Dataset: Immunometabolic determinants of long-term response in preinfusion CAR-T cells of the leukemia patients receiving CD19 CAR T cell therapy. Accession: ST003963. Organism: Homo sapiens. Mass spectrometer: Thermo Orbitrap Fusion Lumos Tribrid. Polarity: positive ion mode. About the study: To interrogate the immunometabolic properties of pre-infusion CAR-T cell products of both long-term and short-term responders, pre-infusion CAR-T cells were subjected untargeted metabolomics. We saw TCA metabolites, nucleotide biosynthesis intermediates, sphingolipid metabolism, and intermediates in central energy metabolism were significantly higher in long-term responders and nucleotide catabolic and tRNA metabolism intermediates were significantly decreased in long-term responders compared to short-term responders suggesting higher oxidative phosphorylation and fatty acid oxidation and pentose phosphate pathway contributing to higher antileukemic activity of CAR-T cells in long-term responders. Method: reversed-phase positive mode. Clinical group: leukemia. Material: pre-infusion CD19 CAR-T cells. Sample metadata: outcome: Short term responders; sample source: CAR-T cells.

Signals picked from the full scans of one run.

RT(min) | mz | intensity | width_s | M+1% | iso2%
9.27 | 810.5998 | 1.4e6 | 37 | - | -
9.27 | 834.6003 | 8.7e5 | 28 | - | -
9.27 | 341.2872 | 4.6e5 | 17 | 26 | -
9.27 | 353.2872 | 3.3e5 | 21 | - | -
9.27 | 416.3527 | 2.7e5 | 9 | - | -
9.27 | 728.5208 | 1.9e5 | 8 | - | -
9.27 | 347.2766 | 1.8e5 | 37 | - | -
9.27 | 796.6222 | 1.8e5 | 39 | 48 | -
9.27 | 835.6661 | 1.6e5 | 11 | - | -
9.28 | 706.5385 | 1.5e6 | 29 | - | -
9.28 | 812.6152 | 9.5e5 | 37 | - | -
9.28 | 826.5954 | 8.6e5 | 37 | 48 | -
9.28 | 746.6066 | 7.7e5 | 28 | 50 | -
9.28 | 774.6010 | 7.5e5 | 41 | 56 | -
9.28 | 828.7333 | 5.8e5 | 11 | 31 | -
9.28 | 390.3217 | 4.9e5 | 3 | - | -
9.28 | 650.4395 | 3.5e5 | 12 | 45 | -
9.28 | 814.6299 | 3.4e5 | 11 | - | -
9.28 | 373.2950 | 3.1e5 | 3 | - | -
9.28 | 720.5905 | 2.7e5 | 4 | - | -
9.28 | 818.5910 | 2.4e5 | 9 | - | -
9.28 | 801.5831 | 2.2e5 | 5 | - | -
9.28 | 405.3194 | 1.9e5 | 4 | - | -
9.30 | 546.4886 | 2.3e5 | 3 | - | -
9.33 | 137.0820 | 4.4e5 | 8 | - | -
9.33 | 438.2981 | 2.6e5 | 6 | - | -
9.33 | 586.4528 | 1.6e5 | 3 | - | -
9.34 | 112.0868 | 1.2e6 | 15 | - | -
9.35 | 136.0868 | 8.5e5 | 13 | - | -
9.35 | 124.0923 | 1.6e5 | 10 | - | -
9.36 | 124.0523 | 7.0e5 | 4 | - | -
9.37 | 498.4003 | 1.8e5 | 2 | - | -
9.37 | 155.0927 | 1.7e5 | 28 | - | -
9.38 | 113.0708 | 1.2e6 | 2 | - | -
9.38 | 807.5724 | 6.5e5 | 30 | - | -
9.38 | 836.6131 | 4.0e5 | 22 | 50 | -
9.38 | 804.5507 | 1.7e5 | 5 | - | -
9.39 | 178.2850 | 8.1e5 | 5 | - | -
9.39 | 202.0879 | 1.6e5 | 12 | - | -
9.39 | 454.3743 | 1.6e5 | 4 | - | -
9.40 | 178.2831 | 7.0e5 | 3 | - | -
9.40 | 115.0865 | 4.2e5 | 81 | - | -
9.40 | 365.2871 | 3.9e5 | 35 | - | -
9.40 | 392.3977 | 1.7e5 | 3 | - | -
9.41 | 494.8120 | 1.6e6 | 2 | - | -
9.41 | 128.1181 | 1.5e6 | 6 | 6 | -
9.41 | 114.1025 | 1.4e6 | 2 | - | -
9.41 | 129.1022 | 1.4e6 | 3 | - | -
9.41 | 140.1181 | 6.4e5 | 9 | - | -
9.41 | 127.0865 | 5.7e5 | 185 | - | -
9.41 | 104.1069 | 5.0e5 | 5 | - | -
9.41 | 180.1245 | 4.8e5 | 7 | - | -
9.41 | 125.1072 | 4.7e5 | 5 | - | -
9.41 | 169.1447 | 4.4e5 | 9 | - | -
9.41 | 492.8168 | 3.3e5 | 3 | - | -
9.41 | 156.1131 | 2.6e5 | 8 | - | -
9.41 | 130.0974 | 2.6e5 | 9 | - | -
9.41 | 139.1229 | 2.3e5 | 11 | - | -
9.41 | 170.1287 | 2.1e5 | 3 | - | -
9.41 | 144.1132 | 2.0e5 | 11 | - | -
9.41 | 183.1241 | 2.0e5 | 12 | - | -
9.41 | 141.1022 | 2.0e5 | 10 | - | -
9.41 | 171.1240 | 1.9e5 | 6 | - | -
9.42 | 809.5869 | 6.0e5 | 18 | - | -
9.42 | 736.5763 | 4.2e5 | 34 | - | -
9.42 | 339.2896 | 3.2e5 | 3 | - | -
9.42 | 191.0928 | 1.9e5 | 12 | - | -
9.42 | 214.1086 | 1.9e5 | 7 | - | -
9.42 | 162.0900 | 1.6e5 | 11 | - | -
9.43 | 113.0708 | 1.5e6 | 6 | - | -
9.43 | 244.2456 | 1.3e6 | 24 | 12 | -
9.43 | 380.3315 | 3.6e5 | 2 | - | -
9.43 | 270.2793 | 2.3e5 | 2 | - | -
9.47 | 789.6190 | 8.6e5 | 18 | 28 | -
9.47 | 811.6036 | 7.2e5 | 37 | - | -
9.47 | 813.6190 | 4.4e5 | 37 | - | -
9.47 | 772.5842 | 2.5e5 | 14 | - | -
9.47 | 854.5691 | 1.7e5 | 25 | - | -
9.47 | 368.3161 | 1.7e5 | 6 | - | -
9.48 | 808.5831 | 1.4e6 | 41 | - | -
9.48 | 830.7486 | 6.6e5 | 31 | - | -
9.48 | 824.5778 | 4.5e5 | 27 | - | -
9.48 | 746.5694 | 3.9e5 | 41 | - | -
9.48 | 828.6090 | 3.8e5 | 37 | - | -
9.48 | 856.5814 | 1.8e5 | 26 | - | -
9.48 | 838.6314 | 1.7e5 | 4 | 65 | -
9.48 | 818.6390 | 1.7e5 | 4 | - | -
9.49 | 806.5690 | 1.1e6 | 25 | - | -
9.49 | 835.6039 | 4.7e5 | 37 | - | -
9.49 | 497.3436 | 3.6e5 | 12 | - | -
9.49 | 802.5356 | 2.1e5 | 25 | - | -
9.49 | 748.5838 | 2.1e5 | 6 | - | -
9.49 | 270.2612 | 2.1e5 | 19 | - | -
9.49 | 708.5448 | 2.0e5 | 3 | - | -
9.49 | 688.5207 | 1.8e5 | 4 | - | -
9.49 | 768.5888 | 1.7e5 | 19 | - | -
9.49 | 884.1791 | 1.6e5 | 4 | - | -
9.50 | 202.0888 | 1.9e5 | 10 | - | -
9.51 | 124.0523 | 6.8e5 | 6 | - | -
9.51 | 176.1057 | 2.7e5 | 7 | - | -
9.52 | 178.2845 | 9.9e5 | 6 | - | -
9.52 | 123.0804 | 3.8e5 | 10 | - | -
9.53 | 512.4679 | 2.4e5 | 12 | - | -
9.53 | 496.3401 | 1.1e6 | 11 | - | -
9.53 | 644.4946 | 2.7e5 | 4 | - | -
9.53 | 302.2512 | 2.3e5 | 6 | - | -
9.53 | 522.3557 | 1.9e5 | 16 | - | -
9.54 | 518.3221 | 2.1e5 | 9 | - | -
9.55 | 121.0635 | 4.2e5 | 7 | - | -
9.55 | 197.1033 | 3.4e5 | 8 | - | -
9.55 | 149.0949 | 2.9e5 | 2 | - | -
9.56 | 142.0974 | 4.2e5 | 7 | - | -
9.56 | 142.1338 | 1.7e5 | 18 | - | -
9.56 | 144.0768 | 1.6e5 | 17 | - | -
9.57 | 600.4685 | 3.8e5 | 5 | - | -
9.57 | 837.6811 | 2.0e5 | 19 | - | -
9.58 | 136.0868 | 1.5e6 | 7 | - | -
9.58 | 556.4421 | 6.0e5 | 5 | 28 | -
9.58 | 753.5888 | 3.1e5 | 6 | - | -
9.58 | 825.5811 | 2.2e5 | 25 | - | -
9.59 | 802.5955 | 1.5e6 | 18 | 42 | -
9.59 | 512.4159 | 9.2e5 | 5 | 27 | -
9.59 | 178.2840 | 8.7e5 | 3 | - | -
9.59 | 167.1290 | 6.8e5 | 4 | - | -
9.59 | 755.5400 | 3.9e5 | 37 | - | -
9.59 | 754.5921 | 2.4e5 | 3 | - | -
9.59 | 777.5813 | 1.9e5 | 6 | - | -
9.59 | 208.1556 | 1.8e5 | 18 | - | -
9.59 | 154.1168 | 1.7e5 | 18 | - | -
9.59 | 310.1148 | 1.7e5 | 38 | - | -
9.59 | 178.1227 | 1.6e5 | 28 | - | -
9.60 | 196.1557 | 2.0e5 | 5 | - | -
9.62 | 380.3372 | 1.3e6 | 4 | 21 | -
9.62 | 468.3897 | 1.2e6 | 5 | 34 | -
9.62 | 479.3554 | 9.5e5 | 25 | - | -
9.62 | 336.3111 | 5.4e5 | 5 | - | -
9.62 | 123.0804 | 5.0e5 | 6 | - | -
9.62 | 195.1231 | 4.9e5 | 8 | - | -
9.62 | 363.3107 | 3.6e5 | 5 | - | -
9.62 | 239.1491 | 2.1e5 | 7 | - | -
9.62 | 429.3188 | 1.9e5 | 3 | - | -
9.63 | 688.5209 | 4.2e5 | 3 | - | -
9.63 | 319.2843 | 1.8e5 | 5 | - | -
9.63 | 137.0821 | 9.9e5 | 16 | - | -
9.63 | 644.4948 | 4.6e5 | 3 | - | -
9.63 | 341.2668 | 2.8e5 | 5 | - | -
9.63 | 385.2928 | 2.1e5 | 3 | - | -
9.63 | 792.5528 | 2.1e5 | 6 | - | -
9.63 | 1016.7575 | 1.8e5 | 4 | - | -
9.64 | 428.3372 | 2.5e5 | 4 | - | -
9.65 | 178.2845 | 1.0e6 | 2 | - | -
9.65 | 160.0869 | 1.7e5 | 21 | - | -
9.67 | 115.1229 | 6.7e5 | 29 | - | -
9.67 | 600.4684 | 3.9e5 | 3 | 42 | -
9.67 | 214.2530 | 2.3e5 | 25 | - | -
9.68 | 137.0821 | 9.2e5 | 5 | 11 | -
9.68 | 629.1958 | 6.3e5 | 26 | - | -
9.68 | 556.4419 | 6.2e5 | 3 | 24 | -
9.68 | 152.1182 | 5.6e5 | 8 | - | -
9.68 | 179.1292 | 5.1e5 | 17 | - | -
9.68 | 480.3583 | 3.2e5 | 16 | - | -
9.68 | 509.3659 | 2.4e5 | 10 | - | -
9.69 | 136.0868 | 1.5e6 | 10 | - | -
9.69 | 135.0790 | 3.6e5 | 4 | - | -
9.70 | 485.1128 | 3.2e5 | 2 | - | -
9.71 | 445.1203 | 1.5e6 | 4 | 35 | 23
9.71 | 299.0619 | 1.5e6 | 3 | 18 | 11
9.71 | 248.0590 | 1.1e6 | 4 | - | -
9.71 | 480.1574 | 1.1e6 | 3 | 37 | 26
9.71 | 281.0511 | 9.5e5 | 3 | 16 | 15
9.71 | 322.0779 | 5.2e5 | 4 | - | -
9.71 | 149.0449 | 4.2e5 | 3 | - | -
9.71 | 429.0889 | 3.9e5 | 5 | - | -
9.71 | 167.0554 | 3.4e5 | 3 | - | -
9.71 | 225.0607 | 1.8e5 | 3 | - | -
9.72 | 242.2480 | 4.0e5 | 6 | - | -
9.72 | 224.0632 | 2.7e5 | 4 | - | -
9.73 | 376.3188 | 7.7e5 | 3 | 23 | -
9.74 | 319.2998 | 5.2e5 | 3 | - | -
9.74 | 202.0881 | 1.9e5 | 8 | - | -
9.76 | 550.6290 | 5.8e5 | 6 | 46 | -
9.78 | 111.0916 | 1.5e6 | 3 | - | -
9.78 | 124.0898 | 2.1e5 | 4 | - | -
9.79 | 604.3640 | 2.3e5 | 3 | - | -
9.80 | 548.3013 | 5.0e5 | 4 | 31 | -
9.81 | 1291.1306 | 1.3e6 | 3 | 162 | -
9.81 | 680.3479 | 1.2e6 | 3 | 40 | -
9.81 | 682.3631 | 9.2e5 | 4 | 47 | -
9.81 | 974.9591 | 5.0e5 | 2 | 80 | -
9.81 | 1274.6071 | 2.9e5 | 2 | - | -
9.81 | 1293.1138 | 2.9e5 | 2 | 142 | -
9.81 | 202.0887 | 1.9e5 | 8 | - | -
9.81 | 668.3480 | 1.9e5 | 2 | - | -
9.82 | 1296.5882 | 1.7e5 | 2 | - | -
9.83 | 269.0995 | 3.6e5 | 13 | - | -
9.84 | 374.3030 | 1.3e6 | 3 | 22 | -
9.84 | 658.5103 | 6.0e5 | 4 | 35 | -
9.84 | 425.4105 | 5.7e5 | 2 | - | -
9.84 | 410.3743 | 5.7e5 | 2 | - | -
9.84 | 653.4416 | 4.6e5 | 4 | 33 | -
9.84 | 702.5365 | 3.7e5 | 5 | - | -
9.84 | 881.7998 | 3.3e5 | 4 | - | -
9.84 | 972.7319 | 3.3e5 | 5 | - | -
9.84 | 670.4679 | 3.3e5 | 4 | 48 | -
9.84 | 307.2998 | 2.7e5 | 3 | - | -
9.84 | 817.7075 | 2.2e5 | 4 | - | -
9.85 | 178.2848 | 5.3e5 | 7 | - | -
9.85 | 200.0931 | 5.2e5 | 5 | - | -
9.85 | 124.0523 | 4.6e5 | 7 | - | -
9.85 | 135.0791 | 4.0e5 | 5 | - | -
9.85 | 124.0913 | 2.2e5 | 11 | - | -
9.86 | 137.0821 | 9.6e5 | 14 | - | -
9.87 | 614.4838 | 4.9e5 | 7 | - | -
9.88 | 128.1181 | 1.6e6 | 3 | - | -
9.88 | 155.1291 | 7.0e5 | 3 | - | -
9.88 | 152.1182 | 6.4e5 | 5 | - | -
9.88 | 194.1400 | 6.0e5 | 4 | - | -
9.88 | 114.1024 | 4.3e5 | 3 | - | -
9.88 | 169.1447 | 4.2e5 | 2 | - | -
9.88 | 181.1449 | 4.2e5 | 2 | - | -
9.88 | 154.1339 | 3.7e5 | 3 | - | -
9.88 | 166.1338 | 3.1e5 | 4 | - | -
9.88 | 193.1448 | 2.5e5 | 21 | - | -
9.88 | 142.1338 | 2.3e5 | 5 | - | -
9.88 | 139.1228 | 2.3e5 | 7 | - | -
9.88 | 196.1557 | 2.0e5 | 4 | - | -
9.88 | 137.1072 | 1.8e5 | 35 | - | -
9.89 | 166.0974 | 5.8e5 | 19 | - | -
9.92 | 482.4052 | 1.5e6 | 5 | 25 | -
9.92 | 526.4316 | 9.3e5 | 5 | 31 | -
9.92 | 169.1083 | 6.9e5 | 2 | - | -
9.92 | 570.4578 | 6.5e5 | 5 | 31 | -
9.92 | 184.1081 | 1.8e5 | 6 | - | -
9.92 | 239.1492 | 1.8e5 | 8 | - | -
9.92 | 302.2511 | 1.6e5 | 11 | - | -
9.93 | 464.3583 | 4.5e5 | 3 | - | -
9.93 | 720.3019 | 3.3e5 | 2 | - | -
9.93 | 1037.7683 | 2.1e5 | 14 | - | -
9.94 | 394.3527 | 1.1e6 | 5 | 21 | -
9.94 | 377.3261 | 2.4e5 | 5 | - | -
9.94 | 443.3342 | 2.2e5 | 5 | - | -
9.94 | 399.3082 | 2.0e5 | 6 | - | -
9.95 | 350.3266 | 5.2e5 | 4 | 19 | -
9.95 | 178.2857 | 4.4e5 | 3 | - | -
9.95 | 702.5368 | 1.7e5 | 2 | - | -
9.96 | 242.2479 | 3.2e5 | 4 | - | -
9.97 | 313.2739 | 5.9e5 | 3 | 28 | -
9.97 | 422.3479 | 5.0e5 | 3 | - | -
9.97 | 405.3211 | 2.3e5 | 3 | - | -
9.99 | 137.0820 | 1.1e6 | 3 | - | -
9.99 | 141.0851 | 2.1e5 | 46 | - | -
10.02 | 352.3211 | 1.2e6 | 6 | 31 | -
10.02 | 702.2137 | 1.0e6 | 15 | 55 | 45
10.02 | 570.4581 | 4.9e5 | 2 | - | -
10.02 | 381.3366 | 2.7e5 | 4 | - | -
10.02 | 335.2945 | 2.6e5 | 5 | - | -
10.02 | 420.3321 | 2.3e5 | 2 | - | -
10.02 | 355.2824 | 2.3e5 | 8 | - | -
10.02 | 374.3030 | 1.9e5 | 4 | - | -
10.02 | 927.2678 | 1.7e5 | 19 | - | -
10.05 | 850.2510 | 1.4e6 | 7 | 79 | 60
10.05 | 178.2839 | 7.5e5 | 5 | - | -
10.05 | 169.1083 | 4.9e5 | 4 | - | -
10.05 | 1060.2825 | 2.0e5 | 5 | - | -
10.05 | 593.5140 | 1.7e5 | 20 | - | -
10.05 | 433.3506 | 1.7e5 | 5 | - | -
10.05 | 207.1240 | 1.6e5 | 49 | - | -
10.05 | 205.1447 | 1.6e5 | 5 | - | -
10.07 | 109.0760 | 6.8e5 | 64 | - | -
10.07 | 123.0666 | 5.0e5 | 3 | - | -
10.07 | 123.0917 | 3.9e5 | 15 | - | -
10.07 | 242.1150 | 2.7e5 | 2 | - | -
10.07 | 486.4523 | 2.5e5 | 3 | - | -
10.07 | 164.0817 | 2.2e5 | 7 | - | -
10.07 | 233.1148 | 2.1e5 | 5 | - | -
10.07 | 166.1087 | 2.0e5 | 8 | - | -
10.07 | 236.1143 | 2.0e5 | 10 | - | -
10.07 | 194.1037 | 2.0e5 | 21 | - | -
10.07 | 222.1351 | 1.8e5 | 22 | - | -
10.07 | 245.1148 | 1.8e5 | 4 | - | -
10.07 | 247.1304 | 1.7e5 | 4 | - | -
10.07 | 268.1306 | 1.7e5 | 15 | - | -
10.07 | 232.1558 | 1.6e5 | 5 | - | -
10.07 | 538.1641 | 1.6e5 | 58 | - | -
10.10 | 943.7551 | 1.7e5 | 6 | - | -
10.10 | 355.3402 | 1.7e5 | 3 | - | -
10.11 | 313.2739 | 4.8e5 | 3 | - | -
10.11 | 174.0901 | 1.9e5 | 11 | - | -
10.14 | 354.3368 | 5.5e5 | 5 | - | -
10.18 | 124.0524 | 5.0e5 | 17 | - | -
10.18 | 475.2973 | 2.7e5 | 19 | - | -
10.18 | 628.4997 | 2.6e5 | 5 | - | -
10.18 | 202.0888 | 2.3e5 | 10 | - | -
10.18 | 439.3239 | 1.9e5 | 19 | - | -
10.19 | 125.0708 | 8.6e5 | 75 | - | -
10.19 | 865.7852 | 5.6e5 | 5 | - | -
10.19 | 905.6889 | 3.7e5 | 11 | - | -
10.19 | 385.3467 | 3.2e5 | 6 | - | -
10.19 | 780.3876 | 1.6e5 | 26 | - | -
10.20 | 256.2635 | 1.2e6 | 4 | 22 | -
10.20 | 268.2389 | 3.1e5 | 4 | - | -
10.20 | 136.0868 | 1.6e6 | 2 | - | -
10.20 | 584.4736 | 3.5e5 | 5 | - | -
10.20 | 184.1082 | 1.6e5 | 14 | - | -
10.23 | 540.4473 | 4.8e5 | 8 | 32 | -
10.23 | 169.1083 | 4.5e5 | 4 | - | -
10.23 | 218.1230 | 2.6e5 | 3 | - | -
10.24 | 138.1024 | 1.4e6 | 9 | - | -
10.24 | 169.1447 | 2.7e5 | 9 | - | -
10.24 | 372.3109 | 2.7e5 | 3 | - | -
10.24 | 519.1390 | 2.5e5 | 8 | 49 | -
10.24 | 846.7555 | 2.2e5 | 4 | - | -
10.24 | 804.6041 | 2.2e5 | 4 | - | -
10.24 | 154.1339 | 1.9e5 | 22 | - | -
10.24 | 537.1490 | 1.7e5 | 3 | - | -
10.25 | 331.2845 | 1.1e6 | 3 | 19 | -
10.25 | 415.3534 | 2.9e5 | 4 | - | -
10.25 | 355.2841 | 1.9e5 | 4 | - | -
10.26 | 691.5296 | 6.0e5 | 4 | 29 | -
10.26 | 830.7486 | 3.5e5 | 10 | - | -
10.27 | 178.2831 | 6.2e5 | 3 | - | -
10.27 | 327.2532 | 3.7e5 | 5 | - | -
10.27 | 282.2792 | 2.4e5 | 4 | - | -
10.27 | 124.0916 | 2.2e5 | 21 | - | -
10.28 | 123.0792 | 1.4e6 | 11 | - | -
10.28 | 452.3948 | 6.0e5 | 7 | 26 | -
10.28 | 496.4210 | 5.5e5 | 7 | 30 | -
10.29 | 885.7515 | 4.1e5 | 10 | - | -
10.29 | 125.0840 | 2.5e5 | 11 | - | -
10.29 | 975.8196 | 1.7e5 | 9 | - | -
10.30 | 115.1229 | 1.4e6 | 20 | - | -
10.30 | 413.3239 | 1.2e6 | 2 | - | -
10.30 | 130.1589 | 1.1e6 | 43 | - | -
10.30 | 132.1382 | 4.7e5 | 44 | - | -
10.30 | 203.2198 | 4.6e5 | 4 | - | -
10.30 | 408.3685 | 3.9e5 | 6 | 31 | -
10.30 | 369.2977 | 3.8e5 | 2 | - | -
10.30 | 212.2009 | 3.1e5 | 3 | - | -
10.30 | 412.3898 | 2.6e5 | 3 | - | -
10.30 | 364.3424 | 2.1e5 | 5 | - | -
10.30 | 672.5258 | 2.1e5 | 3 | - | -
10.30 | 142.1590 | 2.1e5 | 39 | - | -
10.30 | 211.1329 | 1.7e5 | 47 | - | -
10.31 | 395.3632 | 6.9e5 | 3 | - | -
10.31 | 319.2996 | 4.2e5 | 4 | - | -
10.31 | 124.0817 | 2.5e5 | 7 | - | -
10.31 | 929.7400 | 1.9e5 | 17 | - | -
10.31 | 204.0879 | 1.9e5 | 26 | - | -
10.31 | 178.1340 | 1.8e5 | 17 | - | -
10.31 | 909.7961 | 1.7e5 | 5 | - | -
10.31 | 135.0916 | 1.6e5 | 22 | - | -
10.33 | 256.2635 | 7.4e5 | 5 | 16 | -
10.33 | 628.4996 | 2.3e5 | 3 | - | -
10.34 | 325.2923 | 6.3e5 | 18 | 26 | -
10.34 | 149.0950 | 2.8e5 | 9 | - | -
10.34 | 268.2285 | 2.6e5 | 17 | - | -
10.34 | 268.2323 | 2.5e5 | 8 | - | -
10.36 | 124.0933 | 1.8e5 | 8 | - | -
10.36 | 141.0785 | 1.7e5 | 27 | - | -
10.37 | 120.0111 | 2.4e5 | 9 | - | -
10.38 | 209.1536 | 1.1e6 | 3 | - | -
10.38 | 198.1853 | 6.7e5 | 3 | - | -
10.38 | 208.1695 | 6.4e5 | 3 | - | -
10.38 | 173.1324 | 5.5e5 | 3 | - | -
10.38 | 191.1431 | 4.9e5 | 3 | - | -
10.38 | 163.1480 | 3.3e5 | 4 | - | -
10.38 | 181.1589 | 1.7e5 | 3 | - | -
10.40 | 380.3525 | 2.3e5 | 3 | - | -
10.41 | 683.3474 | 2.8e5 | 3 | - | -
10.42 | 178.2846 | 5.1e5 | 3 | - | -
10.42 | 586.4385 | 1.9e5 | 6 | - | -
10.43 | 756.3956 | 4.5e5 | 3 | 43 | -
10.43 | 467.3552 | 1.9e5 | 40 | - | -
10.43 | 839.6470 | 1.6e5 | 9 | - | -
10.45 | 124.0524 | 4.6e5 | 18 | - | -
10.47 | 244.1908 | 1.1e6 | 4 | - | -
10.47 | 512.4679 | 3.5e5 | 3 | - | -
10.47 | 212.2373 | 2.8e5 | 9 | - | -
10.47 | 284.2405 | 2.8e5 | 8 | - | -
10.47 | 175.1481 | 2.0e5 | 9 | - | -
10.47 | 193.1588 | 1.9e5 | 5 | - | -
10.47 | 794.6864 | 1.6e5 | 21 | - | -
10.48 | 139.0865 | 5.7e5 | 40 | - | -
10.48 | 129.0658 | 4.5e5 | 15 | - | -
10.48 | 486.4524 | 3.7e5 | 6 | - | -
10.48 | 158.0923 | 2.4e5 | 30 | - | -
10.48 | 211.1693 | 2.0e5 | 5 | - | -
10.48 | 1075.3040 | 1.8e5 | 18 | - | -
10.48 | 484.4366 | 1.8e5 | 9 | - | -
10.48 | 299.0619 | 1.8e5 | 21 | - | -
10.48 | 899.7721 | 1.8e5 | 6 | - | -
10.48 | 302.2512 | 1.7e5 | 10 | - | -
10.48 | 137.0959 | 1.7e5 | 36 | - | -
10.48 | 889.7449 | 1.6e5 | 26 | - | -
10.48 | 137.1072 | 1.6e5 | 13 | - | -
10.48 | 152.0819 | 4.5e5 | 36 | - | -
10.48 | 455.3346 | 3.0e5 | 3 | - | -
10.48 | 912.8152 | 1.9e5 | 10 | - | -
10.48 | 153.0771 | 1.9e5 | 38 | - | -
10.49 | 880.7963 | 1.2e6 | 10 | 59 | -
